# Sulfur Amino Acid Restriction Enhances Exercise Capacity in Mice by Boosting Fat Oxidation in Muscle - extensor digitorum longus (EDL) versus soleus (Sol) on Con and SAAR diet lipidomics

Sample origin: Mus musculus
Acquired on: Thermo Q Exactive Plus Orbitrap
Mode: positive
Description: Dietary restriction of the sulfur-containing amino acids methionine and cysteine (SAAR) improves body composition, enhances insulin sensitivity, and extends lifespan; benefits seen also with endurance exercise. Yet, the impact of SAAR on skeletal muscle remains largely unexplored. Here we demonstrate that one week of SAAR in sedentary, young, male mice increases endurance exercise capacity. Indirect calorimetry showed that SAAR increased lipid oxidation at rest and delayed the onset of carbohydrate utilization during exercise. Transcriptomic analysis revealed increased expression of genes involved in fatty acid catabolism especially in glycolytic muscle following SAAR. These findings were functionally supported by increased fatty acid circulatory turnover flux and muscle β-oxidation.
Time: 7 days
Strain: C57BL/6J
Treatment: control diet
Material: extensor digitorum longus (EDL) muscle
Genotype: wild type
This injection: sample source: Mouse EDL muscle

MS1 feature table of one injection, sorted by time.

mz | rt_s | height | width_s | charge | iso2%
441.248 | 444 | 2.6e5 | 15 | - | -
333.206 | 445 | 1.1e6 | 71 | 1 | -
309.206 | 445 | 8.9e5 | 75 | - | -
377.266 | 445 | 7.1e5 | 10 | - | -
311.258 | 445 | 6.9e5 | 17 | - | -
428.373 | 445 | 6.7e5 | 11 | - | -
356.279 | 445 | 6.4e5 | 13 | - | -
400.342 | 445 | 5.5e5 | 14 | - | -
297.082 | 445 | 4.3e5 | 7 | - | -
319.284 | 445 | 4.2e5 | 10 | - | -
445.223 | 445 | 4.2e5 | 10 | - | -
363.310 | 445 | 3.1e5 | 8 | - | -
423.310 | 445 | 2.9e5 | 29 | - | -
385.237 | 445 | 2.9e5 | 7 | - | -
336.311 | 445 | 2.9e5 | 7 | - | -
678.443 | 445 | 2.7e5 | 10 | - | -
299.062 | 445 | 2.7e5 | 6 | - | -
289.216 | 447 | 2.1e6 | 71 | 1 | -
323.258 | 447 | 9.5e5 | 45 | 1 | -
309.279 | 447 | 8.1e5 | 10 | - | -
275.237 | 447 | 7.8e5 | 14 | - | -
291.268 | 447 | 7.8e5 | 10 | - | -
255.232 | 447 | 7.4e5 | 14 | - | -
472.363 | 447 | 6.0e5 | 80 | - | -
486.379 | 447 | 5.4e5 | 76 | - | -
660.489 | 447 | 4.5e5 | 11 | - | -
423.241 | 447 | 4.1e5 | 10 | - | -
293.211 | 447 | 4.0e5 | 8 | - | -
253.143 | 447 | 3.1e5 | 7 | - | -
752.516 | 447 | 3.0e5 | 6 | - | -
602.427 | 447 | 2.6e5 | 52 | - | -
446.347 | 447 | 2.4e5 | 20 | - | -
287.200 | 448 | 1.8e6 | 57 | 1 | -
307.263 | 448 | 1.4e6 | 18 | 1 | -
440.337 | 448 | 1.2e6 | 11 | 1 | -
329.175 | 448 | 9.5e5 | 13 | - | -
616.463 | 448 | 6.6e5 | 11 | - | -
350.269 | 448 | 5.6e5 | 8 | - | -
322.238 | 448 | 4.6e5 | 8 | - | -
364.284 | 448 | 4.3e5 | 10 | - | -
365.289 | 448 | 3.8e5 | 13 | - | -
358.295 | 449 | 1.3e6 | 13 | 1 | -
382.316 | 449 | 9.1e5 | 10 | - | -
392.316 | 449 | 7.2e5 | 11 | - | -
406.331 | 449 | 6.4e5 | 13 | - | -
708.489 | 449 | 4.7e5 | 8 | - | -
409.295 | 449 | 2.9e5 | 59 | - | -
376.233 | 451 | 1.4e6 | 14 | 1 | -
269.190 | 451 | 1.2e6 | 18 | 1 | -
313.180 | 451 | 1.1e6 | 18 | 1 | -
572.437 | 451 | 8.6e5 | 10 | 1 | -
284.177 | 451 | 6.5e5 | 7 | - | -
335.258 | 451 | 5.3e5 | 57 | - | -
403.201 | 451 | 5.0e5 | 8 | - | -
257.154 | 451 | 3.8e5 | 15 | - | -
393.300 | 451 | 3.2e5 | 59 | - | -
386.326 | 451 | 3.2e5 | 57 | - | -
263.128 | 451 | 2.5e5 | 7 | - | -
275.164 | 452 | 2.0e6 | 8 | 1 | -
315.156 | 452 | 2.0e6 | 8 | 1 | -
327.078 | 452 | 1.6e6 | 10 | 1 | -
267.174 | 452 | 1.3e6 | 11 | 1 | -
483.272 | 452 | 1.3e6 | 11 | - | -
338.232 | 452 | 1.1e6 | 10 | 1 | -
422.326 | 452 | 1.1e6 | 14 | 1 | -
366.264 | 452 | 1.1e6 | 8 | - | -
267.232 | 452 | 8.9e5 | 14 | - | -
309.326 | 452 | 8.1e5 | 8 | - | -
461.289 | 452 | 7.3e5 | 13 | - | -
380.279 | 452 | 4.5e5 | 10 | - | -
349.274 | 452 | 3.5e5 | 64 | - | -
964.715 | 452 | 3.4e5 | 10 | - | -
419.243 | 452 | 3.4e5 | 14 | - | -
407.278 | 452 | 2.6e5 | 25 | - | -
416.337 | 454 | 1.5e6 | 11 | 1 | -
327.159 | 454 | 1.1e6 | 8 | 1 | -
301.180 | 454 | 1.0e6 | 15 | 1 | -
321.263 | 454 | 7.3e5 | 8 | - | -
271.169 | 454 | 6.8e5 | 22 | - | -
362.269 | 454 | 6.5e5 | 10 | - | -
425.326 | 454 | 6.1e5 | 13 | - | -
664.463 | 454 | 5.7e5 | 10 | 1 | -
307.094 | 454 | 5.3e5 | 8 | - | -
295.310 | 454 | 3.7e5 | 7 | - | -
363.250 | 454 | 3.5e5 | 18 | - | -
526.410 | 454 | 3.4e5 | 70 | - | -
496.400 | 454 | 3.4e5 | 63 | - | -
524.431 | 454 | 3.4e5 | 28 | - | -
286.188 | 454 | 3.3e5 | 32 | - | -
342.300 | 454 | 3.2e5 | 14 | - | -
510.415 | 454 | 3.0e5 | 74 | - | -
325.273 | 455 | 1.2e6 | 20 | 1 | -
528.411 | 455 | 1.2e6 | 10 | 1 | -
422.224 | 455 | 7.7e5 | 14 | 1 | -
620.437 | 455 | 7.3e5 | 11 | 1 | -
436.240 | 455 | 7.0e5 | 14 | 1 | -
288.253 | 455 | 4.9e5 | 13 | - | -
471.214 | 455 | 4.5e5 | 13 | - | -
325.180 | 455 | 3.8e5 | 7 | - | -
344.185 | 455 | 3.7e5 | 8 | - | -
448.240 | 455 | 3.0e5 | 8 | - | -
360.274 | 455 | 2.6e5 | 10 | - | -
382.331 | 455 | 2.3e5 | 17 | - | -
450.255 | 455 | 2.2e5 | 11 | - | -
282.279 | 456 | 7.4e5 | 13 | - | -
348.238 | 456 | 6.2e5 | 10 | - | -
424.378 | 456 | 5.7e5 | 17 | - | -
300.289 | 456 | 3.5e5 | 8 | - | -
397.295 | 456 | 2.9e5 | 36 | - | -
347.257 | 456 | 2.8e5 | 34 | - | -
738.391 | 456 | 2.8e5 | 13 | - | -
317.151 | 456 | 2.6e5 | 7 | - | -
296.193 | 456 | 2.6e5 | 7 | - | -
433.292 | 456 | 2.2e5 | 15 | - | -
404.301 | 456 | 2.2e5 | 6 | - | -
329.209 | 458 | 2.7e5 | 7 | - | -
484.385 | 459 | 1.6e6 | 11 | 1 | -
277.216 | 459 | 9.6e5 | 60 | 1 | -
410.363 | 459 | 6.1e5 | 15 | - | -
576.411 | 459 | 6.0e5 | 11 | 1 | -
436.378 | 459 | 3.3e5 | 10 | - | -
854.584 | 459 | 3.2e5 | 8 | - | -
368.352 | 459 | 2.8e5 | 6 | - | -
718.531 | 459 | 2.6e5 | 7 | - | -
371.222 | 459 | 2.5e5 | 7 | - | -
371.326 | 461 | 2.0e6 | 10 | 1 | -
298.347 | 461 | 1.4e6 | 11 | 1 | -
269.211 | 461 | 1.2e6 | 13 | 1 | -
343.154 | 461 | 5.9e5 | 8 | - | -
810.557 | 461 | 5.4e5 | 10 | 1 | -
251.237 | 461 | 4.7e5 | 10 | - | -
707.283 | 461 | 4.6e5 | 6 | - | -
268.263 | 461 | 3.8e5 | 8 | - | -
381.110 | 461 | 3.2e5 | 7 | - | -
311.201 | 461 | 2.9e5 | 14 | - | -
427.269 | 461 | 2.7e5 | 31 | - | -
440.358 | 462 | 1.9e6 | 10 | 1 | -
388.212 | 462 | 1.3e6 | 8 | 1 | -
498.400 | 462 | 1.2e6 | 11 | 1 | 35
416.243 | 462 | 7.7e5 | 8 | 1 | -
468.309 | 462 | 6.0e5 | 13 | - | -
339.193 | 462 | 5.2e5 | 21 | - | -
319.263 | 462 | 5.1e5 | 22 | - | -
674.505 | 462 | 4.3e5 | 10 | - | -
430.259 | 462 | 3.0e5 | 7 | - | -
388.305 | 462 | 2.4e5 | 22 | - | -
346.259 | 462 | 2.2e5 | 13 | - | -
766.531 | 463 | 8.7e5 | 11 | 1 | -
532.385 | 463 | 5.9e5 | 11 | - | -
257.190 | 463 | 5.0e5 | 18 | - | -
327.195 | 463 | 2.1e5 | 15 | - | -
360.217 | 465 | 9.6e5 | 8 | - | -
360.238 | 465 | 5.3e5 | 11 | - | -
630.479 | 465 | 4.4e5 | 10 | - | -
270.315 | 465 | 3.4e5 | 8 | - | -
299.141 | 465 | 2.9e5 | 7 | - | -
279.174 | 465 | 2.5e5 | 7 | - | -
376.321 | 465 | 2.2e5 | 7 | - | -
336.253 | 466 | 4.9e5 | 14 | - | -
325.213 | 466 | 2.4e5 | 7 | - | -
442.352 | 468 | 2.1e6 | 13 | 1 | -
629.384 | 468 | 1.8e6 | 7 | 1 | -
396.332 | 468 | 1.6e6 | 8 | - | -
722.505 | 468 | 1.4e6 | 10 | 1 | -
352.248 | 468 | 1.2e6 | 20 | 1 | -
369.203 | 468 | 9.7e5 | 10 | - | -
384.347 | 468 | 9.3e5 | 13 | 1 | -
546.285 | 468 | 8.6e5 | 13 | 1 | -
531.272 | 468 | 7.0e5 | 10 | 1 | -
488.358 | 468 | 5.7e5 | 81 | - | -
343.190 | 468 | 5.4e5 | 10 | - | -
363.206 | 468 | 5.1e5 | 10 | - | -
402.358 | 468 | 4.6e5 | 10 | - | -
250.188 | 468 | 4.5e5 | 7 | - | -
379.305 | 468 | 3.9e5 | 8 | - | -
401.287 | 468 | 3.9e5 | 8 | - | -
477.217 | 468 | 3.7e5 | 7 | - | -
551.241 | 468 | 3.3e5 | 10 | - | -
360.253 | 468 | 3.3e5 | 7 | - | -
296.222 | 468 | 3.3e5 | 8 | - | -
673.407 | 468 | 3.3e5 | 6 | - | -
327.289 | 468 | 3.0e5 | 18 | - | -
446.326 | 468 | 3.0e5 | 20 | - | -
381.384 | 468 | 2.8e5 | 8 | - | -
540.426 | 468 | 2.8e5 | 80 | - | -
480.405 | 468 | 2.7e5 | 53 | - | -
435.309 | 468 | 2.6e5 | 21 | - | -
614.353 | 468 | 2.3e5 | 7 | - | -
353.151 | 468 | 2.3e5 | 6 | - | -
412.378 | 469 | 1.8e6 | 10 | 1 | -
651.366 | 469 | 1.8e6 | 7 | 1 | -
438.394 | 469 | 1.1e6 | 10 | 1 | -
414.300 | 469 | 1.1e6 | 8 | 1 | -
497.318 | 469 | 1.0e6 | 18 | 1 | 38
361.271 | 469 | 9.7e5 | 10 | - | -
341.208 | 469 | 8.9e5 | 17 | 1 | -
341.352 | 469 | 8.3e5 | 11 | 1 | -
586.453 | 469 | 6.6e5 | 10 | 1 | -
341.305 | 469 | 6.2e5 | 10 | - | -
376.233 | 469 | 5.7e5 | 10 | - | -
359.159 | 469 | 4.5e5 | 8 | - | -
383.315 | 469 | 4.3e5 | 17 | - | -
407.315 | 469 | 4.3e5 | 15 | - | -
421.331 | 469 | 3.4e5 | 36 | - | -
309.160 | 469 | 3.1e5 | 8 | - | -
458.384 | 469 | 2.9e5 | 42 | - | -
375.253 | 469 | 2.9e5 | 14 | - | -
518.324 | 469 | 2.8e5 | 11 | - | -
416.316 | 469 | 2.5e5 | 15 | - | -
453.357 | 469 | 2.4e5 | 35 | - | -
402.321 | 469 | 2.2e5 | 22 | - | -
544.421 | 469 | 2.2e5 | 83 | - | -
426.394 | 470 | 1.3e6 | 11 | 1 | -
440.410 | 470 | 5.5e5 | 13 | - | -
359.258 | 470 | 4.3e5 | 13 | - | -
514.410 | 470 | 3.5e5 | 101 | - | -
494.420 | 470 | 2.4e5 | 36 | - | -
354.336 | 470 | 2.4e5 | 14 | - | -
584.452 | 470 | 2.3e5 | 70 | - | -
556.442 | 472 | 1.6e6 | 11 | 1 | -
678.479 | 472 | 1.6e6 | 11 | 1 | -
293.208 | 472 | 1.0e6 | 42 | 1 | -
357.261 | 472 | 4.1e5 | 8 | - | -
418.331 | 472 | 4.0e5 | 29 | - | -
372.347 | 472 | 3.7e5 | 17 | - | -
421.232 | 472 | 3.0e5 | 7 | - | -
351.193 | 472 | 2.9e5 | 7 | - | -
335.294 | 472 | 2.8e5 | 28 | - | -
430.353 | 472 | 2.8e5 | 39 | - | -
371.101 | 472 | 2.7e5 | 7 | - | -
356.316 | 472 | 2.4e5 | 6 | - | -
496.421 | 472 | 2.3e5 | 8 | - | -
472.340 | 473 | 1.6e6 | 8 | 1 | -
335.279 | 473 | 1.2e6 | 8 | 1 | -
486.356 | 473 | 1.1e6 | 8 | 1 | -
374.290 | 473 | 9.6e5 | 14 | - | -
542.426 | 473 | 9.0e5 | 8 | 1 | -
275.200 | 473 | 8.0e5 | 45 | 1 | -
348.238 | 473 | 6.9e5 | 10 | - | -
251.179 | 473 | 6.4e5 | 10 | - | -
297.082 | 473 | 5.9e5 | 8 | - | -
448.342 | 473 | 5.5e5 | 10 | - | -
334.191 | 473 | 5.4e5 | 8 | - | -
352.305 | 473 | 4.5e5 | 10 | - | -
500.371 | 473 | 4.5e5 | 8 | - | -
359.211 | 473 | 4.4e5 | 7 | - | -
360.362 | 473 | 4.0e5 | 8 | - | -
498.356 | 473 | 3.8e5 | 7 | - | -
776.573 | 473 | 3.2e5 | 13 | - | -
738.442 | 473 | 2.7e5 | 15 | - | -
554.442 | 473 | 2.5e5 | 93 | - | -
538.447 | 473 | 2.3e5 | 89 | - | -
634.452 | 475 | 2.0e6 | 11 | 1 | -
512.301 | 475 | 1.8e6 | 14 | 1 | -
259.154 | 475 | 1.8e6 | 8 | 1 | -
406.280 | 475 | 1.6e6 | 8 | - | -
313.274 | 475 | 1.2e6 | 31 | 1 | -
448.327 | 475 | 9.8e5 | 8 | - | -
273.185 | 475 | 7.6e5 | 13 | - | -
743.419 | 475 | 6.2e5 | 7 | - | -
517.256 | 475 | 4.6e5 | 14 | 1 | -
420.295 | 475 | 2.7e5 | 8 | - | -
404.300 | 475 | 2.2e5 | 6 | - | -
647.262 | 476 | 1.0e6 | 6 | 1 | -
409.331 | 476 | 8.4e5 | 17 | - | -
695.340 | 476 | 8.4e5 | 6 | 1 | -
316.284 | 476 | 7.9e5 | 11 | - | -
423.346 | 476 | 6.5e5 | 11 | - | -
351.099 | 476 | 5.6e5 | 8 | - | -
732.547 | 476 | 5.1e5 | 10 | 1 | -
468.405 | 476 | 5.1e5 | 21 | 1 | -
378.248 | 476 | 3.7e5 | 8 | - | -
327.159 | 476 | 2.9e5 | 8 | - | -
498.400 | 477 | 1.1e6 | 10 | 1 | -
380.258 | 477 | 4.7e5 | 10 | 1 | -
411.346 | 477 | 4.2e5 | 10 | - | -
399.178 | 477 | 3.8e5 | 11 | - | -
639.365 | 479 | 2.1e6 | 7 | 1 | -
687.444 | 479 | 8.6e5 | 7 | 1 | -
642.342 | 479 | 5.8e5 | 10 | 1 | -
291.253 | 479 | 5.2e5 | 7 | - | -
313.234 | 479 | 4.9e5 | 7 | - | -
333.242 | 479 | 3.9e5 | 91 | - | -
708.407 | 479 | 3.3e5 | 17 | - | -
613.277 | 479 | 2.5e5 | 6 | - | -
383.279 | 479 | 2.4e5 | 10 | - | -
948.508 | 479 | 2.3e5 | 21 | - | -
335.257 | 479 | 2.2e5 | 51 | - | -
631.469 | 480 | 2.1e6 | 7 | 1 | -
966.519 | 480 | 9.0e5 | 27 | - | -
496.436 | 480 | 8.2e5 | 17 | 1 | -
688.520 | 480 | 7.5e5 | 11 | 1 | -
343.203 | 480 | 5.7e5 | 8 | - | -
605.381 | 480 | 4.7e5 | 7 | 1 | -
470.420 | 480 | 3.8e5 | 27 | - | -
482.324 | 480 | 3.6e5 | 8 | - | -
369.300 | 480 | 3.2e5 | 18 | - | -
279.159 | 480 | 2.3e5 | 10 | - | -
410.334 | 480 | 2.2e5 | 10 | - | -
301.141 | 482 | 1.9e6 | 11 | 1 | -
414.357 | 482 | 8.7e5 | 14 | 1 | -
590.322 | 482 | 5.8e5 | 10 | - | -
442.389 | 482 | 5.3e5 | 18 | - | -
419.313 | 482 | 5.2e5 | 13 | - | -
354.263 | 482 | 4.9e5 | 10 | - | -
395.315 | 482 | 4.8e5 | 49 | - | -
950.524 | 482 | 3.7e5 | 24 | 1 | -
368.352 | 482 | 2.6e5 | 8 | - | -
644.494 | 483 | 1.3e6 | 11 | 1 | -
454.374 | 483 | 1.3e6 | 10 | 1 | -
574.316 | 483 | 6.4e5 | 10 | 1 | -
318.206 | 483 | 4.1e5 | 11 | - | -
351.325 | 484 | 7.3e5 | 10 | - | -
356.279 | 484 | 7.1e5 | 8 | - | -
353.305 | 484 | 6.4e5 | 22 | - | -
333.315 | 484 | 5.2e5 | 10 | - | -
258.242 | 484 | 3.7e5 | 10 | - | -
391.319 | 484 | 3.0e5 | 15 | - | -
331.262 | 484 | 2.3e5 | 52 | - | -
357.347 | 486 | 2.0e6 | 10 | 1 | -
967.522 | 486 | 4.6e5 | 24 | - | -
512.431 | 486 | 4.1e5 | 113 | - | -
438.227 | 486 | 2.9e5 | 10 | - | -
474.358 | 486 | 2.6e5 | 11 | - | -
566.322 | 486 | 2.4e5 | 13 | - | -
708.468 | 486 | 2.3e5 | 6 | - | -
449.324 | 486 | 2.3e5 | 10 | - | -
461.289 | 486 | 2.3e5 | 11 | - | -
356.352 | 486 | 2.2e5 | 6 | - | -
255.210 | 487 | 1.8e6 | 11 | 1 | -
600.468 | 487 | 1.7e6 | 11 | 1 | -
410.347 | 487 | 1.1e6 | 10 | - | -
542.322 | 487 | 1.0e6 | 17 | 1 | -
296.295 | 487 | 8.5e5 | 8 | - | -
636.387 | 487 | 8.4e5 | 13 | 1 | -
253.216 | 487 | 7.9e5 | 35 | 1 | -
450.357 | 487 | 4.9e5 | 10 | - | -
361.191 | 487 | 4.4e5 | 11 | - | -
416.279 | 487 | 3.7e5 | 8 | - | -
528.426 | 487 | 3.6e5 | 95 | - | -
329.174 | 487 | 3.5e5 | 8 | - | -
376.321 | 487 | 3.2e5 | 15 | - | -
316.227 | 487 | 3.0e5 | 8 | - | -
478.293 | 487 | 3.0e5 | 14 | - | -
405.336 | 487 | 2.7e5 | 14 | - | -
670.510 | 487 | 2.6e5 | 7 | - | -
393.321 | 487 | 2.5e5 | 7 | - | -
314.269 | 487 | 2.5e5 | 15 | - | -
790.588 | 487 | 2.5e5 | 28 | - | -
704.412 | 487 | 2.4e5 | 10 | - | -
336.289 | 487 | 2.3e5 | 18 | - | -
297.278 | 489 | 2.0e6 | 11 | 1 | -
367.320 | 489 | 1.1e6 | 24 | 1 | -
349.310 | 489 | 8.1e5 | 15 | - | -
390.336 | 489 | 6.8e5 | 10 | - | -
311.200 | 489 | 6.6e5 | 10 | - | -
502.293 | 489 | 6.0e5 | 8 | - | -
274.224 | 489 | 5.8e5 | 15 | - | -
365.305 | 489 | 5.3e5 | 50 | - | -
484.399 | 489 | 4.6e5 | 81 | 1 | -
265.195 | 489 | 4.6e5 | 10 | - | -
286.310 | 489 | 4.5e5 | 10 | - | -
548.275 | 489 | 4.3e5 | 10 | - | -
652.381 | 489 | 4.2e5 | 11 | - | -
467.373 | 489 | 3.7e5 | 13 | - | -
305.212 | 489 | 3.4e5 | 11 | - | -
491.254 | 489 | 3.0e5 | 8 | - | -
385.273 | 489 | 2.8e5 | 11 | - | -
372.289 | 489 | 2.7e5 | 10 | - | -
345.242 | 489 | 2.6e5 | 21 | - | -
566.478 | 489 | 2.5e5 | 14 | - | -
331.227 | 489 | 2.3e5 | 53 | - | -
253.195 | 490 | 1.5e6 | 14 | 1 | -
934.529 | 490 | 1.4e6 | 35 | 1 | 16
702.399 | 490 | 4.4e5 | 8 | 1 | -
916.518 | 490 | 3.9e5 | 29 | 1 | -
279.174 | 490 | 3.3e5 | 8 | - | -
398.305 | 490 | 3.1e5 | 10 | - | -
418.273 | 490 | 3.0e5 | 6 | - | -
354.242 | 490 | 2.8e5 | 7 | - | -
507.329 | 490 | 2.8e5 | 10 | - | -
421.367 | 490 | 2.6e5 | 14 | - | -
413.232 | 490 | 2.2e5 | 11 | - | -
321.182 | 490 | 2.2e5 | 14 | - | -
722.447 | 491 | 5.0e5 | 11 | 1 | -
482.420 | 491 | 4.8e5 | 80 | 1 | -
746.562 | 491 | 3.3e5 | 14 | - | -
405.298 | 491 | 2.4e5 | 56 | - | -
417.336 | 491 | 2.2e5 | 7 | - | -
631.469 | 493 | 1.3e6 | 14 | - | -
583.364 | 493 | 1.1e6 | 8 | 1 | -
609.380 | 493 | 8.7e5 | 8 | - | -
627.390 | 493 | 8.4e5 | 8 | 1 | -
444.368 | 493 | 6.6e5 | 14 | - | -
570.355 | 493 | 6.0e5 | 8 | 1 | -
676.418 | 493 | 5.5e5 | 15 | 1 | -
364.320 | 493 | 5.4e5 | 17 | - | -
596.355 | 493 | 3.7e5 | 10 | - | -
668.413 | 493 | 3.5e5 | 7 | - | -
430.258 | 493 | 3.3e5 | 10 | - | -
